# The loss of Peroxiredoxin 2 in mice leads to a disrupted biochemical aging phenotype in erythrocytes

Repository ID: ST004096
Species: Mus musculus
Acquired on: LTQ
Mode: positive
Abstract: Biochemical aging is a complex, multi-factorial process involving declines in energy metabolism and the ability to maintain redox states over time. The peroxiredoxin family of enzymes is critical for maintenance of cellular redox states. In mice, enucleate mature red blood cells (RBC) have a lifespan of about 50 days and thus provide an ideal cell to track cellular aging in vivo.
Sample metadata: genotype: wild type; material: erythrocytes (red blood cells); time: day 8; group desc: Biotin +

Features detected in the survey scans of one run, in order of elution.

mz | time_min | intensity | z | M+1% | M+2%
876.9 | 5.31 | 1.7e4 | 1 | 89 | -
575.8 | 5.31 | 1.6e4 | - | - | -
611.3 | 5.31 | 1.5e4 | - | - | -
728.1 | 5.32 | 5.9e4 | - | - | -
837.0 | 5.32 | 3.7e4 | - | - | -
410.7 | 5.32 | 2.9e4 | - | - | -
746.5 | 5.32 | 2.6e4 | - | - | -
179.3 | 5.32 | 2.5e4 | - | - | -
803.7 | 5.32 | 2.5e4 | - | - | -
254.2 | 5.32 | 2.3e4 | - | - | -
538.3 | 5.32 | 2.2e4 | - | - | -
865.7 | 5.32 | 2.2e4 | - | - | -
802.4 | 5.32 | 2.2e4 | - | - | -
715.0 | 5.32 | 2.1e4 | 1 | 73 | -
700.5 | 5.32 | 2.1e4 | - | - | -
652.2 | 5.32 | 2.1e4 | - | - | -
808.3 | 5.32 | 2.0e4 | - | - | -
704.3 | 5.32 | 1.8e4 | - | - | -
707.3 | 5.32 | 1.5e4 | - | - | -
580.2 | 5.32 | 1.3e4 | - | - | -
158.3 | 5.32 | 1.3e4 | - | - | -
200.2 | 5.32 | 7.0e4 | - | - | -
244.2 | 5.32 | 4.3e4 | - | - | -
532.3 | 5.32 | 3.7e4 | - | - | -
268.2 | 5.32 | 3.6e4 | - | - | -
253.3 | 5.32 | 3.4e4 | - | - | -
727.2 | 5.32 | 3.2e4 | - | - | -
315.2 | 5.32 | 3.1e4 | - | - | -
743.3 | 5.32 | 2.8e4 | - | - | -
534.5 | 5.32 | 2.1e4 | - | - | -
701.4 | 5.32 | 2.0e4 | - | - | -
801.4 | 5.32 | 1.8e4 | - | - | -
666.2 | 5.32 | 1.4e4 | - | - | -
501.9 | 5.32 | 1.3e4 | - | - | -
378.2 | 5.33 | 4.9e4 | - | - | -
523.6 | 5.33 | 3.5e4 | - | - | -
208.2 | 5.33 | 2.6e4 | - | - | -
159.2 | 5.33 | 2.3e4 | - | - | -
774.0 | 5.33 | 2.0e4 | - | - | -
508.2 | 5.33 | 1.9e4 | - | - | -
779.5 | 5.33 | 1.8e4 | - | - | -
634.4 | 5.33 | 1.6e4 | - | - | -
222.2 | 5.33 | 1.4e4 | - | - | -
412.2 | 5.34 | 5.9e4 | - | - | -
358.4 | 5.34 | 3.9e4 | - | - | -
574.4 | 5.34 | 2.6e4 | - | - | -
635.2 | 5.34 | 2.1e4 | 1 | 66 | -
780.2 | 5.34 | 2.1e4 | - | - | -
820.4 | 5.34 | 2.0e4 | - | - | -
815.5 | 5.34 | 1.9e4 | - | - | -
702.4 | 5.34 | 1.7e4 | - | - | -
496.0 | 5.34 | 1.7e4 | - | - | -
872.9 | 5.34 | 1.7e4 | - | - | -
690.8 | 5.34 | 1.6e4 | - | - | -
549.1 | 5.34 | 1.6e4 | - | - | -
149.2 | 5.34 | 1.6e4 | - | - | -
654.4 | 5.34 | 1.6e4 | - | - | -
568.2 | 5.34 | 1.2e4 | - | - | -
286.1 | 5.34 | 4.5e4 | - | - | -
511.4 | 5.34 | 4.3e4 | - | - | -
510.2 | 5.34 | 3.6e4 | - | - | -
239.2 | 5.34 | 3.1e4 | - | - | -
816.4 | 5.34 | 2.5e4 | - | - | -
767.4 | 5.34 | 2.2e4 | - | - | -
818.7 | 5.34 | 2.2e4 | - | - | -
703.4 | 5.34 | 2.1e4 | - | - | -
795.2 | 5.34 | 2.1e4 | - | - | -
753.3 | 5.34 | 1.9e4 | - | - | -
755.3 | 5.34 | 1.6e4 | - | - | -
605.5 | 5.34 | 1.3e4 | - | - | -
791.7 | 5.35 | 6.4e4 | - | - | -
392.2 | 5.35 | 4.6e4 | - | - | -
758.5 | 5.35 | 4.3e4 | - | - | -
409.3 | 5.35 | 4.1e4 | - | - | -
822.5 | 5.35 | 3.5e4 | 1 | 69 | -
507.2 | 5.35 | 3.4e4 | - | - | -
495.4 | 5.35 | 2.8e4 | - | - | -
644.5 | 5.35 | 2.7e4 | - | - | -
483.6 | 5.35 | 2.6e4 | - | - | -
467.2 | 5.35 | 2.3e4 | - | - | -
708.1 | 5.35 | 2.2e4 | 1 | 54 | -
238.1 | 5.35 | 2.2e4 | - | - | -
637.5 | 5.35 | 1.7e4 | - | - | -
591.5 | 5.35 | 1.7e4 | - | - | -
132.3 | 5.35 | 1.7e4 | - | - | -
220.2 | 5.35 | 1.4e4 | - | - | -
710.3 | 5.35 | 1.2e4 | - | - | -
403.2 | 5.36 | 6.7e4 | - | - | -
234.1 | 5.36 | 4.1e4 | - | - | -
462.2 | 5.36 | 3.3e4 | - | - | -
770.4 | 5.36 | 3.2e4 | - | - | -
646.3 | 5.36 | 2.9e4 | - | - | -
739.5 | 5.36 | 2.4e4 | - | - | -
800.8 | 5.36 | 2.3e4 | - | - | -
777.7 | 5.36 | 1.7e4 | - | - | -
573.7 | 5.36 | 1.5e4 | - | - | -
289.3 | 5.36 | 4.9e4 | - | - | -
438.0 | 5.36 | 4.8e4 | - | - | -
425.3 | 5.36 | 4.8e4 | - | - | -
223.1 | 5.36 | 2.7e4 | - | - | -
672.9 | 5.36 | 2.6e4 | - | - | -
501.3 | 5.36 | 2.1e4 | - | - | -
780.6 | 5.36 | 2.1e4 | - | - | -
738.9 | 5.36 | 1.8e4 | - | - | -
710.7 | 5.36 | 1.7e4 | - | - | -
593.4 | 5.36 | 1.6e4 | - | - | -
693.6 | 5.36 | 1.6e4 | - | - | -
541.3 | 5.36 | 1.5e4 | - | - | -
387.2 | 5.37 | 5.5e4 | - | - | -
217.2 | 5.37 | 3.6e4 | - | - | -
317.3 | 5.37 | 3.6e4 | - | - | -
787.6 | 5.37 | 3.4e4 | - | - | -
689.2 | 5.37 | 3.3e4 | - | - | -
293.2 | 5.37 | 3.2e4 | - | - | -
646.7 | 5.37 | 2.4e4 | - | - | -
342.3 | 5.37 | 2.3e4 | - | - | -
540.1 | 5.37 | 1.9e4 | - | - | -
226.3 | 5.37 | 1.7e4 | - | - | -
715.4 | 5.37 | 1.6e4 | - | - | -
681.4 | 5.37 | 1.5e4 | - | - | -
535.3 | 5.37 | 1.2e4 | - | - | -
287.2 | 5.38 | 6.9e4 | - | - | -
769.4 | 5.38 | 6.1e4 | - | - | -
271.2 | 5.38 | 5.7e4 | - | - | -
166.1 | 5.38 | 4.7e4 | - | - | -
241.2 | 5.38 | 3.6e4 | - | - | -
761.6 | 5.38 | 3.0e4 | - | - | -
716.5 | 5.38 | 2.7e4 | - | - | -
513.5 | 5.38 | 2.0e4 | - | - | -
266.3 | 5.38 | 1.8e4 | - | - | -
658.3 | 5.38 | 1.7e4 | - | - | -
827.2 | 5.38 | 1.6e4 | - | - | -
189.2 | 5.38 | 1.5e4 | - | - | -
597.5 | 5.38 | 1.1e4 | - | - | -
790.1 | 5.38 | 3.9e4 | - | - | -
583.2 | 5.38 | 2.9e4 | - | - | -
160.3 | 5.38 | 2.2e4 | - | - | -
664.4 | 5.38 | 1.5e4 | - | - | -
153.2 | 5.38 | 1.4e4 | - | - | -
814.4 | 5.39 | 5.8e4 | - | - | -
533.5 | 5.39 | 3.6e4 | - | - | -
717.6 | 5.39 | 2.8e4 | - | - | -
709.6 | 5.39 | 2.2e4 | - | - | -
632.2 | 5.39 | 1.9e4 | - | - | -
599.3 | 5.39 | 1.4e4 | - | - | -
731.7 | 5.39 | 1.4e4 | - | - | -
825.5 | 5.39 | 1.4e4 | - | - | -
577.5 | 5.39 | 1.3e4 | - | - | -
804.4 | 5.40 | 6.8e4 | - | - | -
424.3 | 5.40 | 6.5e4 | - | - | -
331.2 | 5.40 | 5.2e4 | - | - | -
264.2 | 5.40 | 4.5e4 | - | - | -
826.1 | 5.40 | 3.5e4 | - | - | -
393.2 | 5.40 | 3.3e4 | - | - | -
224.2 | 5.40 | 3.1e4 | - | - | -
114.2 | 5.40 | 2.9e4 | - | - | -
471.3 | 5.40 | 2.6e4 | - | - | -
254.2 | 5.40 | 2.2e4 | - | - | -
104.2 | 5.40 | 1.9e4 | - | - | -
659.9 | 5.40 | 1.4e4 | - | - | -
622.3 | 5.40 | 1.4e4 | - | - | -
805.6 | 5.40 | 6.4e4 | - | - | -
352.2 | 5.40 | 6.1e4 | - | - | -
390.4 | 5.40 | 5.4e4 | - | - | -
236.3 | 5.40 | 3.8e4 | - | - | -
740.4 | 5.40 | 3.8e4 | 1 | 68 | -
436.5 | 5.40 | 3.6e4 | - | - | -
347.3 | 5.40 | 3.2e4 | - | - | -
746.6 | 5.40 | 2.9e4 | - | - | -
537.4 | 5.40 | 2.2e4 | - | - | -
830.5 | 5.40 | 2.1e4 | - | - | -
237.3 | 5.40 | 2.0e4 | - | - | -
754.3 | 5.40 | 1.9e4 | - | - | -
677.5 | 5.40 | 1.7e4 | - | - | -
560.4 | 5.40 | 1.5e4 | - | - | -
220.2 | 5.40 | 1.1e4 | - | - | -
494.4 | 5.41 | 3.5e4 | - | - | -
747.4 | 5.41 | 2.8e4 | - | - | -
210.2 | 5.41 | 2.7e4 | - | - | -
720.5 | 5.41 | 2.2e4 | - | - | -
250.3 | 5.41 | 1.8e4 | - | - | -
776.2 | 5.41 | 1.7e4 | - | - | -
561.9 | 5.41 | 1.6e4 | - | - | -
252.3 | 5.41 | 1.5e4 | - | - | -
534.2 | 5.42 | 6.5e4 | 1 | 47 | -
299.3 | 5.42 | 5.5e4 | - | - | -
488.2 | 5.42 | 4.0e4 | - | - | -
493.4 | 5.42 | 2.6e4 | - | - | -
882.5 | 5.42 | 1.6e4 | - | - | -
668.2 | 5.42 | 1.4e4 | - | - | -
806.5 | 5.42 | 3.8e4 | - | - | -
752.4 | 5.42 | 3.7e4 | - | - | -
570.3 | 5.42 | 3.4e4 | 1 | 47 | -
709.3 | 5.42 | 2.4e4 | - | - | -
688.5 | 5.42 | 2.1e4 | - | - | -
667.4 | 5.42 | 2.0e4 | - | - | -
796.4 | 5.42 | 1.9e4 | - | - | -
839.4 | 5.42 | 1.7e4 | - | - | -
285.3 | 5.43 | 5.0e4 | - | - | -
512.3 | 5.43 | 3.4e4 | - | - | -
904.9 | 5.43 | 2.5e4 | - | - | -
188.1 | 5.43 | 2.2e4 | - | - | -
809.6 | 5.43 | 2.1e4 | - | - | -
586.3 | 5.43 | 2.0e4 | - | - | -
838.5 | 5.43 | 1.6e4 | - | - | -
497.2 | 5.43 | 1.5e4 | - | - | -
328.2 | 5.44 | 7.0e4 | - | - | -
439.4 | 5.44 | 6.5e4 | - | - | -
725.7 | 5.44 | 3.9e4 | - | - | -
374.1 | 5.44 | 3.8e4 | - | - | -
147.2 | 5.44 | 3.8e4 | - | - | -
648.0 | 5.44 | 2.4e4 | - | - | -
757.7 | 5.44 | 1.9e4 | - | - | -
612.1 | 5.44 | 1.8e4 | - | - | -
867.5 | 5.44 | 1.7e4 | - | - | -
561.2 | 5.44 | 1.5e4 | - | - | -
263.3 | 5.44 | 7.0e4 | - | - | -
365.3 | 5.44 | 6.5e4 | - | - | -
461.3 | 5.44 | 5.9e4 | - | - | -
422.1 | 5.44 | 4.0e4 | - | - | -
178.2 | 5.44 | 2.5e4 | - | - | -
673.4 | 5.44 | 2.3e4 | - | - | -
776.8 | 5.44 | 2.3e4 | - | - | -
873.3 | 5.44 | 1.8e4 | - | - | -
575.3 | 5.44 | 1.8e4 | - | - | -
942.6 | 5.44 | 1.5e4 | - | - | -
917.8 | 5.44 | 1.5e4 | - | - | -
722.8 | 5.45 | 6.8e4 | - | - | -
316.2 | 5.45 | 5.2e4 | - | - | -
343.2 | 5.45 | 4.4e4 | - | - | -
854.4 | 5.45 | 4.0e4 | 1 | 62 | -
841.6 | 5.45 | 3.6e4 | - | - | -
741.2 | 5.45 | 3.3e4 | - | - | -
539.5 | 5.45 | 3.0e4 | - | - | -
649.5 | 5.45 | 2.6e4 | - | - | -
775.7 | 5.45 | 2.3e4 | - | - | -
436.8 | 5.45 | 2.3e4 | - | - | -
183.2 | 5.45 | 2.2e4 | - | - | -
898.4 | 5.45 | 2.2e4 | 1 | 84 | -
903.7 | 5.45 | 1.8e4 | - | - | -
158.2 | 5.45 | 1.4e4 | - | - | -
694.8 | 5.45 | 1.3e4 | - | - | -
553.5 | 5.45 | 7.0e4 | 1 | 46 | -
468.1 | 5.45 | 7.0e4 | - | - | -
654.1 | 5.45 | 6.3e4 | 1 | 33 | -
486.1 | 5.45 | 5.9e4 | - | - | -
283.2 | 5.45 | 5.9e4 | - | - | -
646.7 | 5.45 | 5.6e4 | - | - | -
500.4 | 5.45 | 4.6e4 | - | - | -
319.2 | 5.45 | 4.2e4 | - | - | -
856.6 | 5.45 | 2.7e4 | - | - | -
807.5 | 5.45 | 2.4e4 | - | - | -
748.3 | 5.45 | 2.3e4 | - | - | -
753.8 | 5.45 | 2.3e4 | - | - | -
213.2 | 5.45 | 1.7e4 | - | - | -
682.1 | 5.45 | 1.5e4 | - | - | -
631.1 | 5.45 | 1.5e4 | - | - | -
614.1 | 5.45 | 1.4e4 | - | - | -
723.5 | 5.46 | 6.6e4 | - | - | -
379.2 | 5.46 | 5.7e4 | - | - | -
531.3 | 5.46 | 4.6e4 | - | - | -
408.4 | 5.46 | 4.5e4 | - | - | -
858.6 | 5.46 | 4.2e4 | - | - | -
491.4 | 5.46 | 4.0e4 | - | - | -
437.2 | 5.46 | 3.8e4 | - | - | -
639.5 | 5.46 | 3.7e4 | - | - | -
836.4 | 5.46 | 3.3e4 | 1 | 80 | -
808.1 | 5.46 | 2.9e4 | - | - | -
644.1 | 5.46 | 2.9e4 | - | - | -
540.3 | 5.46 | 2.7e4 | - | - | -
646.2 | 5.46 | 2.7e4 | - | - | -
700.4 | 5.46 | 2.0e4 | - | - | -
652.6 | 5.46 | 2.0e4 | - | - | -
823.5 | 5.46 | 1.8e4 | - | - | -
449.3 | 5.47 | 5.5e4 | - | - | -
409.3 | 5.47 | 5.2e4 | - | - | -
826.6 | 5.47 | 4.2e4 | - | - | -
595.6 | 5.47 | 3.8e4 | - | - | -
771.6 | 5.47 | 3.4e4 | - | - | -
683.4 | 5.47 | 3.2e4 | - | - | -
754.6 | 5.47 | 2.4e4 | - | - | -
755.8 | 5.47 | 2.2e4 | - | - | -
577.3 | 5.47 | 2.2e4 | - | - | -
699.5 | 5.47 | 2.2e4 | - | - | -
749.7 | 5.47 | 1.9e4 | - | - | -
684.1 | 5.47 | 1.9e4 | - | - | -
601.2 | 5.47 | 1.3e4 | - | - | -
569.2 | 5.47 | 1.3e4 | - | - | -
432.4 | 5.47 | 7.0e4 | - | - | -
387.3 | 5.47 | 5.9e4 | 1 | 39 | -
511.6 | 5.47 | 5.7e4 | - | - | -
629.0 | 5.47 | 5.4e4 | 1 | 65 | -
650.4 | 5.47 | 4.8e4 | - | - | -
814.5 | 5.47 | 4.6e4 | 1 | 80 | -
510.2 | 5.47 | 4.3e4 | - | - | -
404.2 | 5.47 | 4.3e4 | - | - | -
725.1 | 5.47 | 3.9e4 | - | - | -
804.7 | 5.47 | 3.8e4 | - | - | -
680.4 | 5.47 | 3.8e4 | - | - | -
778.5 | 5.47 | 3.4e4 | - | - | -
718.3 | 5.47 | 2.9e4 | - | - | -
164.3 | 5.47 | 2.7e4 | - | - | -
595.2 | 5.47 | 2.7e4 | - | - | -
490.3 | 5.47 | 2.6e4 | - | - | -
838.2 | 5.47 | 2.5e4 | - | - | -
596.3 | 5.47 | 2.5e4 | - | - | -
759.7 | 5.47 | 2.5e4 | - | - | -
818.6 | 5.47 | 2.4e4 | - | - | -
903.1 | 5.47 | 2.1e4 | - | - | -
638.3 | 5.47 | 2.1e4 | - | - | -
278.1 | 5.48 | 5.3e4 | - | - | -
741.6 | 5.48 | 4.7e4 | 1 | 67 | -
369.4 | 5.48 | 4.3e4 | - | - | -
228.2 | 5.48 | 3.4e4 | - | - | -
485.3 | 5.48 | 3.1e4 | - | - | -
499.4 | 5.48 | 3.0e4 | - | - | -
861.3 | 5.48 | 3.0e4 | - | - | -
628.1 | 5.48 | 2.8e4 | - | - | -
713.4 | 5.48 | 2.3e4 | - | - | -
572.4 | 5.48 | 2.3e4 | - | - | -
212.2 | 5.48 | 2.2e4 | - | - | -
581.8 | 5.48 | 2.2e4 | - | - | -
737.1 | 5.48 | 2.2e4 | - | - | -
712.6 | 5.48 | 2.1e4 | - | - | -
614.5 | 5.48 | 1.6e4 | - | - | -
659.2 | 5.48 | 1.3e4 | - | - | -
872.6 | 5.48 | 1.3e4 | - | - | -
276.2 | 5.48 | 1.1e4 | - | - | -
723.1 | 5.49 | 6.7e4 | - | - | -
364.2 | 5.49 | 4.9e4 | - | - | -
835.5 | 5.49 | 4.2e4 | - | - | -
645.5 | 5.49 | 3.3e4 | - | - | -
717.2 | 5.49 | 3.3e4 | - | - | -
310.2 | 5.49 | 3.1e4 | - | - | -
719.2 | 5.49 | 2.6e4 | - | - | -
743.7 | 5.49 | 2.5e4 | - | - | -
616.3 | 5.49 | 1.9e4 | - | - | -
707.7 | 5.49 | 1.3e4 | - | - | -
509.5 | 5.49 | 3.8e4 | - | - | -
483.2 | 5.49 | 3.3e4 | - | - | -
622.3 | 5.49 | 3.2e4 | 1 | 50 | -
906.2 | 5.49 | 2.9e4 | - | - | -
452.1 | 5.49 | 2.8e4 | - | - | -
799.6 | 5.49 | 2.6e4 | - | - | -
513.4 | 5.49 | 2.6e4 | - | - | -
586.4 | 5.49 | 2.5e4 | - | - | -
625.9 | 5.49 | 2.3e4 | - | - | -
624.2 | 5.49 | 2.0e4 | - | - | -
347.2 | 5.49 | 2.0e4 | - | - | -
265.2 | 5.49 | 1.7e4 | - | - | -
505.3 | 5.50 | 6.6e4 | - | - | -
852.5 | 5.50 | 5.8e4 | - | - | -
201.0 | 5.50 | 5.1e4 | - | - | -
550.3 | 5.50 | 4.6e4 | - | - | -
805.3 | 5.50 | 4.4e4 | - | - | -
506.2 | 5.50 | 4.1e4 | - | - | -
467.3 | 5.50 | 3.3e4 | - | - | -
796.6 | 5.50 | 2.6e4 | - | - | -
487.3 | 5.50 | 2.5e4 | - | - | -
687.8 | 5.50 | 2.3e4 | 1 | 68 | -
867.2 | 5.50 | 2.3e4 | - | - | -
759.2 | 5.50 | 2.3e4 | - | - | -
568.2 | 5.50 | 2.1e4 | - | - | -
801.4 | 5.50 | 2.0e4 | - | - | -
731.3 | 5.50 | 1.8e4 | - | - | -
884.2 | 5.50 | 1.7e4 | - | - | -
602.3 | 5.50 | 1.6e4 | - | - | -
194.2 | 5.50 | 1.3e4 | - | - | -
850.8 | 5.51 | 5.7e4 | 1 | 56 | -
321.2 | 5.51 | 5.5e4 | - | - | -
285.3 | 5.51 | 4.1e4 | - | - | -
560.4 | 5.51 | 3.6e4 | - | - | -
777.8 | 5.51 | 3.5e4 | - | - | -
516.3 | 5.51 | 3.4e4 | - | - | -
240.2 | 5.51 | 3.4e4 | - | - | -
604.3 | 5.51 | 3.2e4 | - | - | -
890.5 | 5.51 | 2.7e4 | - | - | -
692.5 | 5.51 | 2.5e4 | - | - | -
492.2 | 5.51 | 2.4e4 | - | - | -
215.3 | 5.51 | 1.9e4 | - | - | -
177.0 | 5.51 | 1.6e4 | - | - | -
862.4 | 5.51 | 1.5e4 | - | - | -
494.3 | 5.51 | 1.5e4 | - | - | -
606.6 | 5.51 | 1.5e4 | - | - | -
277.2 | 5.51 | 1.2e4 | - | - | -
344.3 | 5.51 | 6.1e4 | - | - | -
403.6 | 5.51 | 4.0e4 | - | - | -
607.5 | 5.51 | 3.7e4 | - | - | -
171.2 | 5.51 | 3.6e4 | - | - | -
858.4 | 5.51 | 3.4e4 | - | - | -
744.5 | 5.51 | 3.2e4 | - | - | -
457.4 | 5.51 | 3.0e4 | - | - | -
561.4 | 5.51 | 2.8e4 | - | - | -
578.3 | 5.51 | 2.7e4 | - | - | -
651.4 | 5.51 | 2.5e4 | - | - | -
124.2 | 5.51 | 2.3e4 | - | - | -
710.4 | 5.51 | 2.2e4 | - | - | -
714.5 | 5.51 | 2.1e4 | - | - | -
514.2 | 5.51 | 2.1e4 | - | - | -
133.1 | 5.51 | 2.1e4 | - | - | -
